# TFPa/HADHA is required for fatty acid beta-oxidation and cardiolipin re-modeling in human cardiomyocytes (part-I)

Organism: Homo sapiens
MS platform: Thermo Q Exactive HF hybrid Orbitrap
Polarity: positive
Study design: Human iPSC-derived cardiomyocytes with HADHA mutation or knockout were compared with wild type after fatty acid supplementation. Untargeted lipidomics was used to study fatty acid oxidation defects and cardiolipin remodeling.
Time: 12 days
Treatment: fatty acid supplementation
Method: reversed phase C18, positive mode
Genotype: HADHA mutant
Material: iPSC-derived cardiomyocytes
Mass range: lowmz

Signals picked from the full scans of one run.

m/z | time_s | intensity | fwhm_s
524.540 | 368 | 1.1e6 | 5
820.620 | 368 | 8.3e5 | 3
663.571 | 368 | 4.0e5 | 6
637.550 | 368 | 3.5e5 | 4
785.588 | 368 | 3.3e5 | 3
892.670 | 368 | 2.8e5 | 5
301.216 | 368 | 2.8e5 | 4
718.634 | 368 | 2.8e5 | 4
704.618 | 368 | 2.7e5 | 4
579.535 | 368 | 2.5e5 | 3
805.593 | 368 | 2.2e5 | 3
776.616 | 368 | 3.2e6 | 6
742.536 | 368 | 1.5e6 | 4
837.684 | 368 | 1.5e6 | 6
684.203 | 368 | 5.1e5 | 3
413.266 | 368 | 4.4e5 | 5
549.488 | 368 | 3.9e5 | 7
655.470 | 368 | 3.7e5 | 4
130.161 | 368 | 3.7e5 | 9
783.635 | 368 | 2.8e5 | 2
432.238 | 368 | 2.5e5 | 4
301.141 | 369 | 1.6e6 | 6
800.556 | 369 | 8.4e5 | 3
685.204 | 369 | 4.8e5 | 4
686.202 | 369 | 3.6e5 | 3
279.141 | 369 | 2.5e5 | 3
787.667 | 370 | 1.3e6 | 5
890.663 | 370 | 1.3e6 | 7
589.480 | 370 | 9.9e5 | 5
833.650 | 370 | 8.2e5 | 4
688.589 | 370 | 7.2e5 | 4
667.670 | 370 | 6.4e5 | 3
846.635 | 370 | 4.1e5 | 3
1155.019 | 370 | 4.0e5 | 3
681.485 | 370 | 4.0e5 | 4
916.678 | 370 | 3.1e5 | 3
744.650 | 370 | 2.8e5 | 3
604.507 | 370 | 2.5e5 | 3
750.557 | 370 | 2.5e5 | 4
839.688 | 370 | 2.4e5 | 4
870.621 | 370 | 2.4e5 | 3
371.240 | 370 | 2.2e5 | 4
639.640 | 370 | 2.1e5 | 2
653.656 | 370 | 1.8e6 | 4
1154.075 | 370 | 1.6e6 | 3
643.530 | 370 | 4.3e5 | 4
1132.092 | 370 | 3.1e5 | 3
141.635 | 370 | 2.8e5 | 4
584.525 | 370 | 3.2e6 | 9
610.587 | 370 | 1.4e6 | 3
135.084 | 370 | 4.9e5 | 17
730.634 | 370 | 2.4e5 | 3
756.633 | 371 | 1.2e6 | 4
735.573 | 371 | 6.1e5 | 8
214.100 | 371 | 5.4e5 | 10
311.258 | 371 | 2.5e5 | 5
624.604 | 371 | 2.3e5 | 4
625.601 | 371 | 2.3e5 | 2
803.634 | 371 | 6.1e5 | 13
339.290 | 371 | 5.4e5 | 9
847.689 | 373 | 2.5e5 | 4
188.896 | 373 | 2.3e5 | 4
686.572 | 373 | 1.8e6 | 6
186.639 | 373 | 1.4e6 | 4
802.632 | 373 | 1.3e6 | 12
605.550 | 373 | 1.2e6 | 4
186.644 | 373 | 9.2e5 | 4
716.559 | 373 | 8.8e5 | 4
188.640 | 373 | 7.3e5 | 4
186.890 | 373 | 6.2e5 | 4
188.645 | 373 | 4.4e5 | 4
186.895 | 373 | 4.1e5 | 5
810.637 | 373 | 3.6e5 | 4
188.891 | 373 | 3.5e5 | 4
637.661 | 373 | 3.3e5 | 2
732.553 | 373 | 2.7e5 | 8
773.654 | 374 | 3.0e6 | 3
768.551 | 374 | 3.0e6 | 6
776.556 | 374 | 1.8e6 | 7
784.585 | 374 | 1.2e6 | 5
802.676 | 374 | 2.9e5 | 3
703.575 | 374 | 2.2e5 | 5
805.679 | 375 | 1.2e6 | 4
575.503 | 375 | 1.1e6 | 4
814.686 | 375 | 7.5e5 | 10
195.157 | 375 | 2.8e5 | 25
300.144 | 375 | 6.4e5 | 28
337.274 | 375 | 4.6e5 | 5
593.514 | 375 | 3.8e5 | 3
917.682 | 375 | 2.5e5 | 5
131.162 | 376 | 2.2e6 | 5
822.600 | 376 | 1.9e6 | 5
592.566 | 376 | 1.5e6 | 3
638.568 | 376 | 1.1e6 | 7
631.470 | 376 | 6.7e5 | 3
853.677 | 376 | 6.2e5 | 3
694.635 | 376 | 5.7e5 | 3
806.683 | 376 | 5.4e5 | 5
680.619 | 376 | 5.2e5 | 3
794.566 | 376 | 4.7e5 | 4
777.620 | 376 | 4.3e5 | 4
393.290 | 376 | 3.1e5 | 22
821.651 | 376 | 2.3e5 | 2
152.632 | 376 | 2.3e5 | 3
768.588 | 376 | 4.2e5 | 4
242.121 | 376 | 2.9e5 | 19
258.098 | 376 | 2.8e5 | 17
135.084 | 377 | 5.2e5 | 8
846.635 | 377 | 4.9e5 | 4
808.665 | 377 | 4.3e5 | 4
850.666 | 377 | 2.6e5 | 7
798.637 | 377 | 3.2e6 | 6
830.647 | 377 | 8.0e5 | 3
916.679 | 377 | 3.7e5 | 5
574.556 | 377 | 3.6e5 | 3
614.549 | 377 | 3.4e5 | 3
691.527 | 377 | 2.6e5 | 3
820.619 | 377 | 2.6e5 | 4
371.240 | 377 | 2.3e5 | 5
156.113 | 378 | 1.3e6 | 21
413.266 | 378 | 6.5e5 | 6
795.606 | 378 | 4.4e5 | 4
712.587 | 378 | 3.8e5 | 4
888.645 | 378 | 3.0e5 | 4
804.634 | 378 | 2.9e5 | 4
618.582 | 378 | 2.8e5 | 5
619.529 | 378 | 2.2e5 | 4
602.522 | 378 | 2.2e5 | 5
663.567 | 378 | 4.2e5 | 4
493.408 | 378 | 2.2e5 | 5
302.144 | 378 | 5.2e5 | 5
657.486 | 378 | 3.1e5 | 4
720.650 | 378 | 2.7e5 | 4
664.589 | 379 | 8.0e5 | 4
794.604 | 379 | 9.1e5 | 5
601.519 | 379 | 4.2e5 | 5
706.634 | 379 | 2.9e5 | 4
812.698 | 379 | 2.9e5 | 5
770.603 | 380 | 2.1e6 | 4
192.138 | 380 | 3.2e5 | 25
138.091 | 380 | 2.3e5 | 6
158.154 | 380 | 2.1e5 | 8
848.653 | 381 | 6.8e5 | 5
187.152 | 381 | 5.9e5 | 4
863.633 | 381 | 5.6e5 | 6
187.157 | 381 | 4.0e5 | 4
187.403 | 381 | 2.8e5 | 4
803.575 | 382 | 2.5e6 | 7
214.105 | 382 | 4.1e5 | 4
210.158 | 382 | 3.3e5 | 4
214.070 | 382 | 2.5e5 | 5
184.073 | 382 | 2.2e5 | 6
210.164 | 382 | 2.1e5 | 4
1134.786 | 382 | 1.0e6 | 4
195.144 | 382 | 7.3e5 | 4
195.150 | 382 | 4.6e5 | 4
195.395 | 382 | 3.8e5 | 4
279.177 | 382 | 2.5e5 | 9
195.400 | 382 | 2.5e5 | 4
313.274 | 382 | 2.1e5 | 6
304.209 | 382 | 2.3e5 | 3
131.162 | 383 | 2.2e6 | 10
152.047 | 383 | 3.2e5 | 17
198.177 | 383 | 2.4e5 | 4
1108.771 | 383 | 7.1e5 | 4
1135.790 | 383 | 6.8e5 | 4
644.597 | 383 | 2.9e5 | 5
582.581 | 383 | 2.3e5 | 3
1156.768 | 384 | 1.3e6 | 5
862.629 | 384 | 1.1e6 | 6
806.605 | 384 | 5.7e5 | 5
680.480 | 384 | 2.4e5 | 3
478.389 | 385 | 1.8e6 | 27
1130.754 | 385 | 1.2e6 | 4
776.556 | 385 | 9.9e5 | 4
568.566 | 385 | 8.8e5 | 4
686.572 | 385 | 8.2e5 | 4
824.554 | 385 | 6.2e5 | 6
565.567 | 385 | 4.3e5 | 4
1109.774 | 385 | 4.2e5 | 4
139.123 | 385 | 3.8e5 | 29
167.034 | 385 | 3.6e5 | 12
532.439 | 385 | 3.6e5 | 23
619.529 | 385 | 3.0e5 | 4
784.579 | 385 | 2.7e5 | 2
720.650 | 385 | 2.3e5 | 4
768.589 | 385 | 4.4e5 | 5
188.055 | 385 | 4.0e5 | 17
646.613 | 385 | 3.1e5 | 4
657.485 | 385 | 3.1e5 | 5
324.217 | 386 | 3.2e6 | 16
641.511 | 386 | 2.8e6 | 4
380.279 | 386 | 1.9e6 | 17
236.167 | 386 | 1.1e6 | 25
436.342 | 386 | 9.2e5 | 7
796.619 | 386 | 8.8e5 | 5
187.062 | 386 | 6.7e5 | 26
664.586 | 386 | 6.1e5 | 6
187.057 | 386 | 4.3e5 | 18
691.527 | 386 | 4.0e5 | 4
279.141 | 386 | 2.9e5 | 16
121.028 | 386 | 2.8e5 | 18
798.539 | 386 | 2.3e5 | 2
706.634 | 386 | 2.2e5 | 4
352.248 | 386 | 6.3e5 | 16
338.233 | 386 | 3.4e5 | 16
323.196 | 386 | 3.3e5 | 6
317.115 | 386 | 2.7e5 | 6
214.074 | 386 | 4.2e5 | 20
435.322 | 386 | 2.1e5 | 6
603.496 | 386 | 2.1e5 | 3
686.606 | 387 | 2.3e5 | 4
598.540 | 387 | 2.2e5 | 4
413.266 | 387 | 9.8e5 | 6
850.669 | 387 | 8.2e5 | 6
748.523 | 387 | 3.7e5 | 4
493.408 | 387 | 2.6e5 | 9
233.112 | 388 | 3.9e5 | 15
437.345 | 388 | 3.1e5 | 7
279.145 | 388 | 2.4e5 | 5
667.527 | 388 | 2.2e6 | 4
726.541 | 388 | 1.1e6 | 4
690.605 | 388 | 4.5e5 | 3
371.240 | 388 | 3.1e5 | 6
265.143 | 388 | 2.7e5 | 8
826.569 | 388 | 2.7e5 | 4
662.572 | 389 | 3.2e6 | 4
479.392 | 389 | 5.7e5 | 19
166.097 | 389 | 3.9e5 | 26
689.583 | 389 | 2.9e5 | 3
683.501 | 389 | 2.8e5 | 3
738.603 | 389 | 2.2e5 | 3
804.587 | 389 | 9.1e5 | 4
492.404 | 389 | 6.7e5 | 16
774.539 | 389 | 5.0e5 | 3
712.587 | 389 | 4.5e5 | 4
994.715 | 389 | 4.3e5 | 3
717.543 | 389 | 2.9e5 | 4
214.109 | 389 | 2.2e5 | 10
802.659 | 389 | 2.1e5 | 8
752.556 | 390 | 2.3e6 | 4
783.609 | 390 | 2.0e6 | 5
800.652 | 390 | 1.8e6 | 9
824.652 | 390 | 1.4e6 | 5
892.678 | 390 | 5.6e5 | 9
851.673 | 390 | 5.3e5 | 6
568.566 | 390 | 3.4e5 | 4
782.568 | 390 | 3.2e5 | 5
750.558 | 390 | 2.6e5 | 5
464.373 | 390 | 2.3e5 | 8
135.084 | 390 | 5.1e5 | 11
214.102 | 391 | 9.8e5 | 12
124.087 | 391 | 3.6e5 | 20
213.231 | 391 | 2.3e5 | 2
876.683 | 391 | 6.1e5 | 4
836.168 | 391 | 4.9e5 | 7
828.692 | 391 | 3.1e5 | 3
801.654 | 391 | 8.7e5 | 9
768.590 | 391 | 7.6e5 | 5
825.656 | 391 | 7.0e5 | 6
762.635 | 391 | 2.7e5 | 3
182.641 | 391 | 2.4e5 | 4
973.735 | 391 | 2.4e5 | 4
203.424 | 392 | 2.3e6 | 5
203.668 | 392 | 1.9e6 | 5
203.674 | 392 | 1.2e6 | 5
842.810 | 392 | 3.3e5 | 4
786.043 | 392 | 3.0e5 | 4
184.073 | 392 | 2.0e6 | 5
125.000 | 392 | 4.1e5 | 6
212.074 | 393 | 5.1e5 | 2
842.794 | 393 | 4.1e5 | 3
786.055 | 393 | 3.8e5 | 2
758.599 | 393 | 2.9e5 | 11
806.606 | 394 | 2.2e6 | 5
706.574 | 394 | 9.6e5 | 5
801.610 | 394 | 5.7e5 | 5
972.734 | 394 | 4.0e5 | 4
196.914 | 394 | 1.2e6 | 5
214.102 | 394 | 8.0e5 | 4
196.919 | 394 | 7.5e5 | 5
820.582 | 394 | 6.4e5 | 7
197.164 | 394 | 5.7e5 | 4
824.614 | 394 | 5.0e5 | 4
304.212 | 394 | 4.5e5 | 5
837.673 | 395 | 1.9e6 | 8
194.117 | 395 | 4.2e5 | 86
851.638 | 396 | 3.9e5 | 4
686.572 | 396 | 2.4e5 | 5
822.657 | 396 | 4.9e5 | 4
838.630 | 397 | 3.3e6 | 2
756.590 | 397 | 2.9e6 | 10
824.653 | 397 | 2.4e6 | 4
636.556 | 397 | 2.2e6 | 5
839.700 | 397 | 2.1e6 | 3
644.561 | 397 | 1.9e6 | 4
826.667 | 397 | 1.7e6 | 3
812.614 | 397 | 1.5e6 | 3
641.511 | 397 | 1.2e6 | 3
618.546 | 397 | 9.6e5 | 6
361.273 | 397 | 8.1e5 | 5
778.572 | 397 | 5.0e5 | 7
861.682 | 397 | 3.9e5 | 3
683.501 | 397 | 3.6e5 | 3
782.567 | 397 | 3.4e5 | 2
867.611 | 397 | 3.1e5 | 2
265.143 | 397 | 2.8e5 | 2
627.535 | 397 | 2.8e5 | 4
204.159 | 397 | 2.6e5 | 3
601.519 | 397 | 2.6e5 | 4
313.274 | 397 | 2.5e5 | 2
735.573 | 397 | 2.3e5 | 3
810.606 | 397 | 2.3e5 | 2
156.113 | 397 | 1.4e6 | 25
690.598 | 397 | 5.8e5 | 5
623.501 | 397 | 4.9e5 | 3
893.624 | 397 | 2.2e5 | 2
135.084 | 398 | 5.0e5 | 3
214.100 | 399 | 8.7e5 | 5
576.536 | 399 | 3.1e6 | 4
475.415 | 399 | 2.8e6 | 4
553.459 | 399 | 1.1e6 | 4
618.582 | 399 | 1.1e6 | 4
632.598 | 399 | 1.0e6 | 5
649.517 | 399 | 8.0e5 | 6
569.433 | 399 | 6.1e5 | 5
864.645 | 399 | 4.8e5 | 5
604.566 | 399 | 4.4e5 | 4
137.123 | 399 | 4.1e5 | 4
688.588 | 400 | 3.3e6 | 5
842.663 | 400 | 3.2e6 | 6
693.543 | 400 | 2.8e6 | 4
419.352 | 400 | 1.1e6 | 4
531.477 | 400 | 8.4e5 | 4
575.515 | 400 | 5.8e5 | 4
872.637 | 400 | 3.3e5 | 7
492.441 | 400 | 3.3e5 | 4
771.638 | 400 | 2.8e5 | 4
590.551 | 400 | 2.6e5 | 4
137.127 | 400 | 2.6e5 | 4
211.194 | 400 | 2.3e5 | 7
716.619 | 401 | 2.8e5 | 4
225.209 | 401 | 2.4e5 | 9
704.617 | 401 | 2.9e5 | 4
435.322 | 401 | 2.8e5 | 5
868.604 | 401 | 2.6e5 | 7
846.624 | 401 | 7.1e5 | 5
892.678 | 401 | 4.6e5 | 4
413.266 | 402 | 1.4e6 | 9
317.115 | 402 | 2.8e5 | 9
551.503 | 402 | 1.7e6 | 4
607.470 | 402 | 8.3e5 | 4
670.634 | 402 | 6.8e5 | 4
656.619 | 402 | 6.1e5 | 4
625.517 | 402 | 3.5e5 | 4
603.534 | 402 | 2.4e5 | 4
1160.002 | 403 | 1.7e6 | 3
269.226 | 403 | 7.0e5 | 5
569.514 | 403 | 2.7e5 | 4
649.454 | 403 | 3.5e5 | 4
493.408 | 403 | 2.9e5 | 9
163.133 | 404 | 3.3e6 | 4
214.101 | 404 | 8.3e5 | 10
552.507 | 404 | 7.1e5 | 5
651.532 | 404 | 4.8e5 | 4
671.638 | 404 | 2.7e5 | 4
214.109 | 404 | 2.4e5 | 2
826.570 | 404 | 2.1e5 | 6
805.591 | 404 | 2.9e5 | 5
437.346 | 404 | 2.7e5 | 11
130.165 | 404 | 2.2e5 | 8
1186.018 | 405 | 1.1e6 | 3
629.550 | 405 | 4.0e5 | 4
350.254 | 405 | 3.5e5 | 12
314.277 | 405 | 5.7e5 | 7
646.577 | 405 | 5.5e5 | 4
663.454 | 405 | 2.9e5 | 20
121.028 | 405 | 2.7e5 | 9
826.668 | 406 | 1.3e6 | 4
682.634 | 406 | 1.1e6 | 5
633.486 | 406 | 9.6e5 | 5
641.591 | 406 | 9.4e5 | 6
597.601 | 406 | 2.3e5 | 4
139.123 | 406 | 4.4e5 | 19
668.617 | 406 | 4.2e5 | 6
675.470 | 406 | 3.6e5 | 4
313.274 | 406 | 2.7e6 | 7
696.650 | 406 | 1.0e6 | 5
758.221 | 406 | 4.0e5 | 3
627.535 | 406 | 3.3e5 | 4
654.604 | 406 | 2.7e5 | 3
735.515 | 406 | 2.6e5 | 2
725.486 | 406 | 2.5e5 | 4
339.289 | 407 | 2.6e6 | 7
341.305 | 407 | 2.3e6 | 4
645.545 | 407 | 2.0e6 | 4
689.587 | 407 | 1.9e6 | 5
683.501 | 407 | 1.7e6 | 5
236.168 | 407 | 1.3e6 | 19
732.650 | 407 | 1.3e6 | 4
